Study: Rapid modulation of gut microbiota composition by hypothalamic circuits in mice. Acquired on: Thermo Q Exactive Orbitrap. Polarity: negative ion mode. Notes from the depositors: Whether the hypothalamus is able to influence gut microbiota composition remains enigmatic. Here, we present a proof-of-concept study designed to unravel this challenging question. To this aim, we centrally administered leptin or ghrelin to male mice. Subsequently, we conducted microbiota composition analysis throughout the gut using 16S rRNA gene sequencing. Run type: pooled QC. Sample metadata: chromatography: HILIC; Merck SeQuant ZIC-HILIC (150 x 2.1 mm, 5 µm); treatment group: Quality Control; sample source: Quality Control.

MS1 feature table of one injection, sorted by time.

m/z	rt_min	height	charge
386.2412	16.59	6.2e4	-
84.0096	16.59	5.1e4	-
127.0526	16.59	4.3e4	-
160.0415	16.59	3.3e4	-
203.0836	16.59	2.8e4	-
125.0005	16.59	2.7e4	-
229.0055	16.65	8.6e4	-
229.1558	16.65	6.8e4	-
132.0678	16.65	6.5e4	-
115.0161	16.65	5.6e4	-
243.0623	16.65	5.4e4	-
129.0326	16.65	4.7e4	-
157.0377	16.65	4.3e4	-
255.1098	16.70	3.9e5	-
182.9966	16.70	1.7e5	-
181.0726	16.70	5.6e4	-
98.0255	16.70	4.9e4	-
174.0417	16.70	4.1e4	-
160.8430	16.75	8.4e5	-
162.8402	16.75	6.9e5	-
187.8617	16.75	6.3e5	-
189.8588	16.75	3.8e5	-
164.8371	16.75	2.6e5	-
288.0945	16.75	1.7e5	-
214.8804	16.75	1.6e5	-
254.0153	16.75	6.1e4	-
224.0415	16.75	5.2e4	-
69.0094	16.75	4.8e4	-
146.9245	16.75	3.8e4	-
173.0573	16.75	2.5e4	-
225.0998	16.81	4.3e5	-
90.9814	16.81	4.0e5	-
568.3099	16.81	1.2e5	-
127.9405	16.81	3.5e4	-
217.9922	16.86	7.2e4	-
283.1047	16.86	7.1e4	-
573.2092	16.86	6.3e4	-
152.9970	16.86	3.8e4	-
182.9226	16.86	3.4e4	-
235.9538	16.91	4.7e5	-
182.9862	16.91	3.9e5	-
91.0281	16.91	3.7e5	-
218.9645	16.91	1.7e5	-
172.9587	16.91	1.4e5	-
236.9534	16.91	6.5e4	-
72.9932	16.91	5.4e4	-
312.9292	16.91	4.0e4	-
291.0283	16.97	9.7e4	-
274.1771	16.97	8.1e4	-
114.0207	16.97	5.1e4	-
99.0094	16.97	4.5e4	-
243.0096	16.97	3.4e4	-
145.0994	17.02	5.4e5	-
244.1666	17.02	2.5e5	-
182.9824	17.02	1.3e5	-
262.9895	17.02	3.2e4	-
356.1577	17.02	2.7e4	-
136.0357	17.07	7.5e4	-
144.9245	17.07	4.2e4	-
172.0989	17.07	3.6e4	-
225.0998	17.13	4.8e5	-
102.0205	17.13	2.0e5	-
142.0520	17.13	1.9e5	-
144.0313	17.13	1.2e5	-
187.0985	17.13	7.2e4	-
313.2384	17.13	4.9e4	-
153.0316	17.13	4.0e4	-
220.9626	17.13	3.6e4	-
271.2272	17.13	3.1e4	-
90.9805	17.18	4.1e5	-
145.0518	17.18	9.8e4	-
229.0060	17.18	8.0e4	-
226.0653	17.18	6.8e4	-
159.0674	17.18	6.1e4	-
130.0634	17.18	5.6e4	-
236.0050	17.18	4.7e4	-
327.1783	17.18	4.3e4	-
167.0471	17.18	3.2e4	-
255.1098	17.23	6.5e5	-
318.1057	17.23	1.2e5	-
135.9722	17.23	5.9e4	-
139.0049	17.23	3.2e4	-
666.1623	17.23	2.8e4	-
125.0257	17.29	8.8e4	-
229.9373	17.29	5.5e4	-
169.0630	17.29	4.7e4	-
62.9853	17.29	4.4e4	-
205.0360	17.29	3.6e4	-
235.9263	17.29	3.5e4	-
343.1993	17.34	4.6e4	-
116.9085	17.34	4.5e4	-
115.0161	17.34	4.0e4	-
144.0466	17.34	3.8e4	-
104.9551	17.40	4.9e4	-
164.9485	17.40	4.3e4	-
183.0049	17.40	3.9e4	-
158.0469	17.40	3.8e4	-
69.0094	17.45	4.3e4	-
116.0729	17.45	3.8e4	-
286.9507	17.50	3.9e4	-
327.0947	17.50	3.1e4	-
129.0322	17.55	4.0e4	-
282.1205	17.61	1.8e5	-
84.0097	17.61	4.5e4	-
241.0945	17.66	2.4e5	-
248.9219	17.66	1.4e5	-
277.1224	17.66	4.4e4	-
243.0623	17.66	3.2e4	-
451.2701	17.66	3.1e4	-
238.9319	17.66	2.8e4	-
268.1048	17.71	2.6e5	-
211.0843	17.71	2.4e5	-
119.0554	17.71	4.4e4	-
162.0572	17.71	2.9e4	-
182.9974	17.77	1.1e5	-
514.2832	17.77	4.3e4	-
176.9178	17.82	8.4e4	-
91.0222	17.82	6.6e4	-
400.2789	17.82	6.2e4	-
118.9053	17.82	4.7e4	-
153.0316	17.82	3.5e4	-
91.0112	17.87	1.8e5	-
142.9828	17.87	7.2e4	-
192.0675	17.87	4.4e4	-
173.0829	17.87	3.0e4	-
244.1415	17.93	2.0e5	-
90.9117	17.93	4.4e4	-
140.0131	17.93	3.7e4	-
144.9246	17.93	3.5e4	-
68.9953	17.98	3.5e5	-
248.9604	17.98	9.5e4	-
235.9264	17.98	4.8e4	-
342.1416	17.98	4.4e4	-
248.0777	17.98	3.3e4	-
137.0468	17.98	3.1e4	-
90.9808	18.03	4.3e5	-
182.9798	18.03	9.5e4	-
164.9580	18.03	8.3e4	-
313.0983	18.03	5.7e4	-
317.1833	18.03	5.7e4	-
224.0416	18.03	5.6e4	-
273.1564	18.03	3.9e4	-
262.9893	18.03	3.3e4	-
168.8880	18.03	2.8e4	-
185.0575	18.03	2.2e4	-
91.0207	18.09	6.7e4	-
96.0100	18.09	5.0e4	-
274.1516	18.14	2.2e5	-
347.1936	18.14	1.5e5	-
230.1261	18.14	9.1e4	-
145.0882	18.14	2.5e4	-
105.0205	18.19	6.2e5	-
91.0274	18.19	4.7e5	-
201.1252	18.19	1.3e5	-
91.0149	18.19	1.2e5	-
303.1675	18.19	8.4e4	-
181.0377	18.19	7.0e4	-
154.0587	18.19	5.0e4	-
229.1558	18.19	3.1e4	-
165.0568	18.19	2.4e4	-
311.2221	18.19	2.3e4	-
90.9898	18.25	1.0e5	-
265.9504	18.25	3.7e4	-
138.8613	18.25	3.6e4	-
216.1358	18.30	3.2e5	-
229.0060	18.30	6.8e4	-
289.0676	18.35	8.0e4	-
107.9951	18.35	7.2e4	-
157.0378	18.35	3.8e4	-
248.8872	18.35	3.7e4	-
146.9245	18.41	5.2e4	-
181.0727	18.41	5.1e4	-
229.9375	18.41	3.5e4	-
246.1459	18.46	7.2e5	-
309.1417	18.46	1.3e5	-
570.2283	18.46	8.6e4	-
94.0121	18.46	7.2e4	-
331.1234	18.46	6.7e4	-
155.8754	18.46	3.2e4	-
202.1204	18.51	1.6e5	-
91.0274	18.57	4.4e5	-
227.0776	18.57	4.0e4	-
195.0517	18.62	8.5e5	-
82.9724	18.62	7.1e5	-
312.0949	18.62	4.1e5	-
115.0050	18.62	3.2e5	-
260.1361	18.62	2.6e5	-
149.0467	18.62	2.3e5	-
257.8191	18.62	2.0e5	-
255.8221	18.62	1.6e5	-
173.0099	18.62	1.3e5	-
119.0362	18.62	9.6e4	-
209.0672	18.68	3.9e5	-
130.0885	18.68	2.6e5	-
219.0150	18.68	2.5e5	-
146.0292	18.68	2.4e5	-
148.0449	18.68	2.4e5	-
279.2328	18.68	1.8e5	-
182.9978	18.68	9.8e4	-
401.2916	18.68	6.3e4	-
